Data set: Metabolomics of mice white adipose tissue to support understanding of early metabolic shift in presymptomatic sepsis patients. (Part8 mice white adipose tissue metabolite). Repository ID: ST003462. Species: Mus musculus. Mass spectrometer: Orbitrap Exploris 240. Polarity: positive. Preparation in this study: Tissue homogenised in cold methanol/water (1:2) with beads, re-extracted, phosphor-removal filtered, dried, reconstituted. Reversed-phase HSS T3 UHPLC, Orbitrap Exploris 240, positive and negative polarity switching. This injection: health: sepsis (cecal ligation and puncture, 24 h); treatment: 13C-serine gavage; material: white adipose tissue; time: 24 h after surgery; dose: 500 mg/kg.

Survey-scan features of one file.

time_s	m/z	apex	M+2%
566	271.190	4.4e5	-
566	719.445	3.4e5	-
566	741.458	2.8e5	-
566	413.251	1.6e5	-
566	522.283	1.5e5	-
566	151.112	1.1e5	-
566	225.149	9.2e4	-
567	697.432	5.0e5	-
567	416.354	3.7e5	-
567	401.342	2.4e5	-
567	482.406	9.2e4	-
567	127.075	9.0e4	-
567	615.455	3.2e5	-
567	364.227	2.1e5	-
567	393.309	2.1e5	-
567	403.342	2.0e5	-
567	364.834	1.2e5	-
567	362.325	1.0e5	-
568	675.419	6.6e5	-
568	601.941	1.5e5	-
569	653.406	9.1e5	-
569	344.226	3.7e5	-
569	399.270	1.8e5	-
569	381.322	1.6e5	-
569	349.180	1.5e5	-
569	134.959	9.3e4	-
569	214.217	1.8e5	-
569	198.185	1.1e5	-
570	615.957	1.8e5	-
571	601.440	1.9e5	-
571	704.515	1.3e5	-
571	237.185	7.4e4	-
571	660.488	1.9e5	-
571	129.053	1.3e5	-
571	72.044	1.0e5	-
571	213.185	8.5e4	-
572	395.277	2.0e5	-
572	355.284	1.6e5	-
572	357.300	9.7e4	-
572	199.133	8.4e4	-
